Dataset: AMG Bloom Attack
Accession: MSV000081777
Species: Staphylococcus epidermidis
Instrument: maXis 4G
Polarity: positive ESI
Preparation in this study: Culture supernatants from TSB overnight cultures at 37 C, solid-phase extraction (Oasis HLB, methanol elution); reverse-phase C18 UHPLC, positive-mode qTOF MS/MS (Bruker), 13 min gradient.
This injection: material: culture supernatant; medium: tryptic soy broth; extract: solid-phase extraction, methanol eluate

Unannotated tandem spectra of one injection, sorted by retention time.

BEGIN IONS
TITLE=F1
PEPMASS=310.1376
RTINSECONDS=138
84.0714 13
101.0964 2
104.0418 75
105.0442 4
106.0379 4
120.0682 11
129.0891 8
130.0730 7
147.0980 14
199.0965 3
217.1123 15
218.1175 2
226.1337 9
244.1420 100
245.1255 12
286.1385 9
300.1433 2
310.1373 3
END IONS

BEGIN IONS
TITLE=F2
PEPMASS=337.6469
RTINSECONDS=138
84.0355 11
84.0724 9
86.0878 13
101.0606 3
102.0441 4
110.0603 9
115.0751 3
116.0602 4
120.0689 14
129.0894 9
130.0362 16
136.0610 18
143.1032 78
144.1065 4
147.0608 15
156.0621 3
171.0947 13
175.1046 3
191.0996 4
226.1343 5
227.0793 11
229.1368 6
233.1037 19
244.1054 100
245.1067 12
261.0977 15
268.1426 5
272.1091 3
END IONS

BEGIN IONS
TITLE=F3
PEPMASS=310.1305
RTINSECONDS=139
84.0337 4
84.0698 15
86.0852 6
104.0392 84
105.0406 3
106.0340 4
116.0557 12
120.0652 21
129.0862 9
130.0349 3
130.0700 9
136.0598 4
147.0945 13
151.0690 4
154.0801 3
181.0751 4
199.0904 4
201.0812 3
211.1183 3
217.1074 16
226.1279 7
238.1033 6
244.1368 100
245.1050 10
245.1358 13
251.0910 4
279.0822 4
286.1323 6
END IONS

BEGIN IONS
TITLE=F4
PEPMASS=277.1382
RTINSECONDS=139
84.0328 54
84.0705 16
86.0854 80
87.0872 5
98.0480 9
101.0584 8
101.0953 4
102.0410 10
115.0721 12
126.0381 7
129.0868 10
130.0337 77
131.0368 7
147.0580 26
169.1132 28
181.1089 5
183.1271 42
184.1281 7
190.1167 10
197.1038 20
197.1388 6
211.1187 100
212.1212 9
215.1129 5
227.0752 40
228.0800 7
244.1004 69
245.1037 11
END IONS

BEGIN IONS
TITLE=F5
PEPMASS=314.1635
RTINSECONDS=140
84.0680 4
86.0833 24
87.0865 2
98.0816 9
112.0955 24
116.0538 8
118.0688 2
120.0623 4
141.1180 6
155.0594 3
155.0963 30
156.0991 3
157.1109 10
166.0741 5
169.1098 14
185.1019 3
197.1007 32
198.1043 4
201.0953 100
202.0977 9
314.1639 20
END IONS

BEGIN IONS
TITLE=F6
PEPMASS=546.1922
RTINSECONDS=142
116.0484 17
136.0499 23
143.0906 11
171.0804 7
215.1004 2
233.0856 48
234.0887 7
244.0845 2
261.0756 77
262.0786 12
268.1159 14
279.0831 11
286.1241 2
376.1179 100
377.1207 21
378.1226 3
403.1601 5
431.1496 7
546.1925 4
END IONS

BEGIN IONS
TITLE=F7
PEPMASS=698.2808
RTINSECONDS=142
129.0771 4
143.0916 10
171.0815 11
183.1153 69
184.1187 7
199.0708 7
211.1047 41
215.1000 9
217.0784 63
218.0812 6
244.0838 9
268.1166 15
294.1278 13
312.1342 55
313.1370 8
318.1079 24
381.1802 9
383.1596 7
454.2193 6
464.2013 9
472.1523 4
482.2090 76
483.2118 19
528.2062 100
529.2087 29
530.2117 5
695.2800 5
698.2806 51
END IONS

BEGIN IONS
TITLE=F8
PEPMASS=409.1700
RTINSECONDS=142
83.0441 5
84.0277 3
84.0638 3
86.0798 11
98.0778 8
110.0493 5
112.0904 8
116.0483 4
120.0568 2
129.0779 3
130.0623 2
139.0968 23
141.1122 5
153.0737 40
154.0764 4
167.0868 10
169.1024 24
181.0637 8
195.0769 24
197.0918 29
198.0933 4
215.0996 100
216.1021 7
294.1282 5
298.1212 43
299.1238 5
312.1344 3
365.1869 4
END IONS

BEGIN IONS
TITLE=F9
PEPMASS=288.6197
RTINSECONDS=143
83.0419 3
86.0775 30
95.0395 3
110.0476 100
111.0500 6
116.0458 86
117.0489 5
138.0372 4
161.0753 4
178.0969 22
179.0995 2
183.1114 4
206.0850 3
211.0999 2
223.1094 44
224.1118 5
251.0985 54
252.1012 9
END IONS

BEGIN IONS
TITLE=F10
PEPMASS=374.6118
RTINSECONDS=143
84.0257 9
84.0618 7
86.0775 6
102.0332 8
104.0312 10
116.0458 17
120.0557 10
122.0346 4
129.0739 8
130.0581 9
134.0419 4
140.0417 4
147.0818 15
167.0465 57
168.0480 7
185.0537 28
186.0578 4
195.0334 4
215.0410 10
217.0893 16
218.0913 3
226.1078 7
233.0475 42
243.0306 5
244.1153 100
245.0979 14
261.0338 3
340.0590 4
END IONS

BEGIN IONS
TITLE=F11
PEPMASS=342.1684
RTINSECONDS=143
86.0775 12
116.0453 2
183.1108 11
211.0999 12
229.1076 100
230.1097 11
342.1680 24
END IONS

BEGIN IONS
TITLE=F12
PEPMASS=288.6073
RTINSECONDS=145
83.0378 2
86.0738 27
93.0204 2
95.0351 3
110.0427 100
111.0449 5
116.0407 82
117.0440 6
138.0312 4
161.0684 6
178.0888 24
179.0915 2
183.1031 3
206.0764 3
211.0918 3
223.0993 43
224.1018 5
251.0875 52
252.0905 7
END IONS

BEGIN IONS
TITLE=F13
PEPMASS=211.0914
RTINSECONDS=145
82.0450 1
86.0730 9
87.0790 1
98.0337 5
114.0624 4
137.0362 1
138.0921 6
139.0948 1
153.0240 1
154.0335 8
155.0388 1
155.1144 3
166.0784 1
183.1039 11
184.1040 1
211.0912 100
END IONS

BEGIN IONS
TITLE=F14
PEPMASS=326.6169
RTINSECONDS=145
84.0207 6
86.0719 32
115.0546 2
130.0135 12
147.0358 22
169.0871 22
170.0901 2
183.1004 3
185.1144 42
186.1177 5
191.0939 4
197.0748 16
198.0749 2
211.0870 3
213.1019 20
214.1041 2
227.0409 15
244.0633 100
245.0648 11
310.1292 15
311.1312 3
END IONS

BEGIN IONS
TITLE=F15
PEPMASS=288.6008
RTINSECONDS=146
83.0366 3
86.0719 27
93.0187 2
95.0327 2
110.0405 100
111.0430 7
116.0382 86
117.0405 6
138.0283 4
161.0653 5
178.0856 20
183.1003 3
206.0727 3
223.0947 39
224.0981 5
251.0821 48
252.0845 8
END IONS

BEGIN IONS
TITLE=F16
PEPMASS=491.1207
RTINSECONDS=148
86.0666 3
120.0395 10
136.0295 22
183.0508 2
199.0416 4
211.0725 2
217.0602 6
227.0265 5
229.0777 100
230.0801 10
235.0641 11
245.0455 7
263.0508 7
277.0609 3
344.0662 21
345.0693 3
374.0442 5
END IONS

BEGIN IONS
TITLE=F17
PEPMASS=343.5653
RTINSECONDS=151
86.0602 26
97.0359 7
112.0422 19
114.0798 7
116.0228 27
120.0325 13
127.0357 13
142.0392 33
142.0652 24
155.0189 12
156.0329 22
164.0136 6
169.0408 22
169.1018 7
183.0719 12
186.0608 19
197.0226 9
197.0487 10
214.0435 40
215.0476 7
217.0478 6
225.0129 6
227.0454 19
229.0624 100
230.0663 15
231.0395 17
243.0348 17
251.0484 11
END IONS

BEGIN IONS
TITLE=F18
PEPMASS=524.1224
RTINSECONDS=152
86.0590 11
116.0207 33
120.0289 18
136.0171 21
169.0614 62
170.0638 5
185.0869 21
197.0448 98
198.0476 9
213.0700 21
215.0469 8
217.0416 10
233.0298 10
245.0254 10
261.0124 20
262.0178 4
263.0274 19
310.0818 36
311.0839 6
312.0599 100
313.0639 17
360.0389 9
381.1249 10
408.0193 18
409.1081 29
410.1100 9
425.0957 5
524.1224 8
END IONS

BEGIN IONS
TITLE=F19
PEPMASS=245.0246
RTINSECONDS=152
86.0597 4
91.0146 1
98.0170 5
103.0106 2
111.9781 1
120.0285 40
121.0323 3
125.0156 2
126.0226 2
130.9930 2
137.0104 1
148.0112 1
152.9841 2
153.0030 5
154.0070 48
155.0105 5
172.0403 6
173.0428 1
189.0571 1
200.0202 2
217.0412 10
245.0244 100
END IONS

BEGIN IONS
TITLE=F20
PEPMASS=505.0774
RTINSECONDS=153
86.0573 6
136.0143 19
229.0525 100
230.0551 12
249.0490 11
277.0313 4
END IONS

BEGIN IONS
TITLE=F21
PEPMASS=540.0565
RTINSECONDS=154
86.0550 17
98.0134 3
125.9957 4
141.0363 7
155.0448 10
167.0396 3
183.0268 7
183.0632 11
195.0211 4
200.0461 63
201.0487 8
211.0450 6
212.0048 2
215.0384 100
216.0410 13
228.0278 20
229.0306 3
230.0072 3
294.0446 3
308.0517 8
312.0457 3
316.0399 8
325.0355 3
391.0518 4
409.0516 5
418.0460 6
537.0546 6
538.0547 2
END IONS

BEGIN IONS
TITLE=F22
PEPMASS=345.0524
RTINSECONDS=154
83.0191 3
86.0531 29
92.9980 3
95.0123 4
110.0164 100
111.0187 8
116.0131 37
137.9966 6
165.9797 10
178.0467 37
179.0484 5
183.0596 8
206.0242 2
211.0417 4
217.0437 6
223.0460 53
224.0486 7
229.0419 61
230.0449 7
233.0266 3
234.0084 5
251.0273 78
252.0289 10
261.0064 2
319.0556 3
324.0689 3
330.0315 3
END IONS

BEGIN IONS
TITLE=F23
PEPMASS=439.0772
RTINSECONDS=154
86.0530 49
98.0102 8
110.0164 5
116.0127 31
125.9921 7
127.0244 7
142.0523 4
155.0054 10
169.0513 3
183.0595 61
184.0619 9
185.0737 4
197.0334 11
209.0287 4
211.0410 100
212.0445 10
213.0554 17
229.0424 56
230.0460 4
231.0560 5
310.0617 3
324.0696 60
325.0746 12
326.0489 47
327.0483 6
328.0623 4
342.0717 13
439.0779 89
END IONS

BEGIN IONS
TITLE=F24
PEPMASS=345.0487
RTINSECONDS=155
83.0181 3
86.0523 21
95.0120 3
110.0152 100
111.0165 7
116.0116 28
117.0142 2
137.9964 6
165.9766 7
178.0445 27
179.0477 2
183.0577 6
206.0253 4
211.0368 3
217.0407 6
223.0437 48
224.0462 5
229.0400 61
230.0431 6
234.0095 5
251.0250 75
252.0281 8
319.0539 2
324.0670 3
330.0270 3
END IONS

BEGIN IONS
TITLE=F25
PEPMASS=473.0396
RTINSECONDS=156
120.0199 5
217.0250 15
229.0399 100
230.0428 11
245.0056 11
376.0358 7
473.0395 9
END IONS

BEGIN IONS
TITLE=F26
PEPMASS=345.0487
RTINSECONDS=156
86.0520 23
92.9973 3
110.0149 100
111.0167 4
116.0113 44
120.0174 2
137.9968 8
165.9773 11
178.0439 31
179.0438 3
183.0582 8
206.0260 3
211.0376 7
217.0404 11
223.0433 53
224.0444 6
229.0396 73
230.0402 10
231.0229 2
234.0061 5
251.0239 86
252.0281 11
279.0081 3
319.0497 2
320.0535 2
324.0635 2
330.0221 3
331.0104 3
END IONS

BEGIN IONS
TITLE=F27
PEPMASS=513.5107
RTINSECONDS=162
84.0799 11
98.1017 6
101.1146 8
118.1372 8
120.1320 30
126.1091 9
167.1903 5
169.2068 8
171.2236 28
195.1982 11
197.2140 8
199.1945 11
199.2309 12
209.1827 5
217.2275 24
227.2021 16
245.2204 100
246.2243 14
292.2917 7
326.3128 6
341.8479 6
342.3304 22
344.3316 20
427.4561 6
455.4644 17
456.4677 4
472.5007 5
486.4835 6
END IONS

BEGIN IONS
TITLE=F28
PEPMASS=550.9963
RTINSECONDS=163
116.1129 9
120.1231 5
127.1327 6
133.1084 4
136.1256 33
137.1292 4
155.1387 19
183.2167 14
211.2227 7
213.1658 12
217.2145 14
229.2402 15
230.1986 100
231.1837 23
232.1856 4
235.2313 19
236.2354 3
245.2117 8
252.2274 6
263.2364 14
324.3484 3
326.3262 6
337.3465 12
338.3512 4
360.3221 4
365.3527 23
366.3581 5
399.3500 5
END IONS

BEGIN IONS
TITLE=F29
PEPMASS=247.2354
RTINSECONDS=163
91.0870 3
93.0987 3
100.1115 5
103.0883 3
113.0720 9
114.0760 3
115.0969 4
118.1065 5
120.1247 76
121.1288 27
128.1098 3
134.1206 3
145.1291 3
154.1330 3
156.1452 7
157.1604 2
158.1530 3
158.1702 3
172.1684 4
174.1917 35
175.1948 2
177.1244 3
202.1937 6
203.1873 3
219.2289 39
220.2339 12
226.1991 3
247.2328 100
END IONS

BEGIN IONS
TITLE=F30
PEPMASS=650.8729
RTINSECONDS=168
86.0982 20
116.0739 11
120.0843 15
136.0808 13
149.1107 9
155.0853 15
167.0863 8
173.1341 36
177.1088 10
183.1551 27
184.1117 10
201.1306 21
211.1514 14
212.1101 26
216.0829 10
217.1419 13
229.1624 61
230.1210 100
231.1236 16
244.1398 28
245.1353 12
300.2026 28
360.2054 11
365.2312 10
440.2672 54
441.2683 13
594.3472 12
609.3587 13
END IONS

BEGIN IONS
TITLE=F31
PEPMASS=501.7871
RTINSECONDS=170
86.0952 42
120.0799 22
127.0869 14
136.0752 59
137.0773 7
155.0814 24
183.1488 7
185.1646 64
186.1677 8
211.1444 5
213.1600 43
214.1580 5
217.1330 29
229.1553 100
230.1572 14
233.1274 5
245.1273 20
261.1228 6
273.1587 5
286.1754 21
376.2221 12
383.2290 63
384.2330 11
388.1920 7
399.2029 26
400.2063 7
408.1930 9
473.2750 10
END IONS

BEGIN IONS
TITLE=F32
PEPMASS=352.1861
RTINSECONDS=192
123.0533 7
137.1048 4
179.1171 66
180.1212 7
194.1162 6
207.1118 3
235.1068 100
236.1090 11
279.2076 2
307.2012 3
352.1866 50
END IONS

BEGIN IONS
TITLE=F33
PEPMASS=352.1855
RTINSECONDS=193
86.0951 4
105.0656 4
123.0541 25
124.0548 5
137.1057 5
146.0578 4
149.1108 5
152.0647 4
167.1136 3
170.1002 3
177.1341 3
179.1160 67
180.1157 8
182.0146 4
183.0936 4
194.1126 20
207.1139 10
221.1297 4
232.1196 4
235.1076 100
236.1109 12
279.1988 5
292.1315 4
306.1907 4
307.1935 4
330.1205 4
350.2050 6
352.1840 49
END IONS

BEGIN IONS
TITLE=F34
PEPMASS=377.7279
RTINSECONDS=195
79.0515 9
84.0478 17
115.0524 8
115.0826 11
129.0676 7
130.0475 20
130.0635 13
135.0916 10
147.0774 13
169.1307 11
174.1275 100
175.1321 42
178.0576 8
188.1449 63
189.1451 19
197.1248 10
205.1014 7
227.1031 14
242.1667 8
244.1276 43
245.1344 8
261.1562 8
287.1700 8
287.2111 57
301.1284 13
315.2102 65
331.1228 8
376.2247 11
END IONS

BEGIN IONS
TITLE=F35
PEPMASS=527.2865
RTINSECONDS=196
86.0950 4
172.0746 13
185.0466 3
200.0699 100
201.0733 12
229.1533 19
271.1426 30
272.1472 6
299.1389 31
300.1424 4
END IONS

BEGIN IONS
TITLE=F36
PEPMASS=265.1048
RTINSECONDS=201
113.0579 6
115.1089 3
119.0862 2
120.0783 7
122.0574 3
124.0622 2
135.0802 6
138.0715 4
152.0996 4
153.0990 11
154.1037 2
164.0906 2
166.0853 2
193.0658 3
193.1689 3
194.1542 2
209.1283 2
221.0647 3
221.1698 2
222.1478 3
223.1826 5
224.1882 4
225.0368 2
247.1782 3
250.1737 2
254.0969 2
255.1229 3
265.1040 100
END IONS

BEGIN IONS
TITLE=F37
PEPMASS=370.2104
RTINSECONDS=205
86.0950 17
132.0536 3
132.0999 3
160.0497 13
178.0605 48
179.0645 5
183.1491 17
186.0983 2
188.0453 6
205.0730 3
206.0547 33
207.0597 3
211.1451 9
217.0708 3
229.1552 69
230.1571 9
273.1347 100
274.1371 14
275.1410 2
301.1297 76
302.1331 11
303.1346 2
368.1793 2
END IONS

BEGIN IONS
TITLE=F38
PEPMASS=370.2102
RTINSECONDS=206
86.0952 13
132.0996 3
160.0498 10
178.0600 44
179.0621 5
183.1478 15
188.0466 5
206.0550 24
207.0602 5
211.1450 5
229.1531 71
230.1581 9
242.1408 2
255.1272 2
273.1341 100
274.1355 18
301.1290 71
302.1337 9
END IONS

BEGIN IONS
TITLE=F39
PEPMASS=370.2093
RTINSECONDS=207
86.0945 12
119.0839 4
120.0786 10
160.0508 11
178.0603 56
183.1494 17
184.0717 4
188.0433 4
206.0556 33
211.1410 7
214.0851 8
225.1588 6
229.1544 74
230.1487 8
231.0870 5
242.0851 4
242.1393 13
253.1423 4
255.1383 4
269.1393 10
273.1316 100
274.1343 13
278.8297 5
301.1284 97
302.1366 13
303.1327 6
329.1815 6
368.2146 6
END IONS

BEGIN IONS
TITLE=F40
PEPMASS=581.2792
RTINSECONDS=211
116.0696 4
120.0795 3
130.0633 3
177.0228 3
177.1028 5
215.0684 4
230.1151 3
245.1130 7
253.0646 3
257.0657 4
270.1241 4
284.0887 3
284.1421 3
297.1394 5
306.1513 4
318.1125 4
386.1693 3
395.6971 5
396.2013 6
497.2179 4
514.7219 3
521.5485 4
531.7397 22
532.2464 7
532.7493 3
572.7733 6
573.2653 4
581.2783 100
END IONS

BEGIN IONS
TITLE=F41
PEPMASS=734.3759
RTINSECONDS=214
116.0680 11
120.0773 9
136.0743 58
137.0763 6
183.1117 3
215.1376 4
217.1327 40
218.1358 9
229.1530 5
233.1359 3
245.1281 39
246.1236 4
263.1368 11
301.1520 5
321.1797 3
360.1906 100
361.1913 20
362.2025 3
375.1909 9
472.2437 37
473.2474 18
523.2454 3
591.3148 6
592.3358 4
619.3130 8
620.3141 6
731.3464 4
731.3788 3
END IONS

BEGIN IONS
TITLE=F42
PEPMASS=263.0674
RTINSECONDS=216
86.0952 7
107.0459 7
126.0998 9
132.0799 7
134.0003 5
136.0705 4
140.9825 6
148.8990 6
153.0651 6
159.0201 5
159.0886 6
189.1055 5
192.0578 4
192.0816 7
197.1227 7
198.1492 6
199.0390 6
210.0600 6
219.1369 4
219.1893 5
241.1187 8
242.0791 9
247.0986 12
250.1252 7
261.1234 6
263.0698 100
END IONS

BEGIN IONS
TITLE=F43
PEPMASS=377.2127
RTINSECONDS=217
86.0942 20
120.0788 63
121.0835 17
147.0542 15
148.0745 38
149.0814 23
154.1203 17
166.0841 100
167.0886 22
167.1259 21
183.1443 18
184.1291 32
184.9895 13
192.0777 46
202.0588 13
208.1129 15
220.0725 23
229.1552 41
230.1518 18
243.0816 19
263.1708 19
287.1491 63
315.1446 30
331.1130 19
356.1570 13
359.1412 16
364.6524 36
365.1559 16
END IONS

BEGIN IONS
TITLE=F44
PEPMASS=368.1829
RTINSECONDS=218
76.9254 4
84.0439 5
111.1171 4
116.0698 4
118.0838 8
125.1061 18
146.0296 5
166.0874 14
167.0918 8
167.1118 4
171.1158 4
184.0721 6
184.0971 56
185.0984 5
188.0462 4
195.1126 35
206.0564 10
207.1136 6
229.1533 19
251.1012 100
252.0798 5
252.1090 13
273.1349 16
285.0829 4
301.1328 5
309.1451 4
325.6929 4
339.1076 5
END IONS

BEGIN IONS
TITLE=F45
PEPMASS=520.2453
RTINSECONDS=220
86.0937 6
136.0757 10
159.0690 3
183.0396 4
221.1650 3
229.1545 6
242.0610 4
249.1571 10
250.1626 6
253.0625 4
263.0723 3
267.0579 4
273.1246 3
276.1159 4
301.0801 3
326.0991 4
350.1646 3
393.1667 3
397.1546 3
414.6924 3
415.1729 5
463.7056 46
464.2059 31
464.7054 5
465.2105 7
485.7488 5
518.2161 4
520.2433 100
END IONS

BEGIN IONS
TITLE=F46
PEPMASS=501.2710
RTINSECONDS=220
86.0952 7
91.0542 5
119.0485 5
120.0820 8
127.0872 4
136.0741 100
137.0721 5
154.0731 3
155.0832 6
173.1178 3
217.1338 9
229.1599 10
230.1555 4
241.1182 3
245.1233 7
278.1542 3
286.1733 4
287.1808 5
289.1322 3
328.6875 3
342.1770 4
365.2248 5
372.2187 3
375.1933 5
383.2277 28
384.2327 3
399.2019 18
422.9495 3
END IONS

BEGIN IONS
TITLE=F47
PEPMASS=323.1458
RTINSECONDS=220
86.0959 2
118.9174 2
129.0588 2
129.0720 2
142.0651 2
156.0652 2
157.0664 5
178.0480 2
181.0664 3
183.0170 3
190.1365 2
208.0466 2
219.0757 2
235.1241 2
244.1269 3
248.1497 3
249.1289 2
251.1250 4
276.1398 15
276.2068 3
277.1439 4
279.0528 2
284.1413 2
288.1862 2
316.1817 2
321.0764 2
321.1727 2
323.1474 100
END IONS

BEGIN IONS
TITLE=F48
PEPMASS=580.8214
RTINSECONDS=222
98.0598 7
110.0734 4
116.0686 4
120.0785 13
123.0878 3
137.1061 5
179.1552 10
180.1629 7
207.1509 22
207.1772 4
211.1434 3
212.1496 5
217.1300 10
227.0990 10
229.1189 4
235.1450 100
236.1442 11
245.1314 4
247.1290 5
260.0594 4
273.1032 3
326.1800 4
330.2198 4
342.1732 7
344.1828 15
346.1961 5
455.2641 5
487.8074 3
END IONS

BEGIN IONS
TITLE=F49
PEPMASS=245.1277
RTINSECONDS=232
76.9968 9
98.0591 10
117.0573 8
120.0761 35
124.0719 13
125.0722 16
130.0853 8
135.1157 11
143.0757 21
144.0850 21
145.0800 8
152.0393 13
153.0650 13
154.0736 27
156.0754 9
159.1192 21
170.0970 10
181.1016 15
182.0987 10
184.0732 12
198.1269 25
199.1299 30
214.0611 12
216.0264 10
226.1734 15
227.0954 13
243.1160 10
245.1278 100
END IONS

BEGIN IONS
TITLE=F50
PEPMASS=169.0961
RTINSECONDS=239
86.0923 9
108.0210 10
109.0748 9
121.0719 4
133.0517 7
133.0946 5
138.0553 7
143.0033 6
149.0058 14
151.0365 8
169.0988 100
END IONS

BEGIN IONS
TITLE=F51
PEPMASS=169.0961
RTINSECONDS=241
83.0502 5
84.9584 8
85.9624 5
113.1083 7
122.0945 10
123.1015 5
132.9697 4
140.1234 5
141.1030 9
142.1209 7
146.0126 9
148.0260 11
151.0851 7
166.0726 9
169.0988 100
END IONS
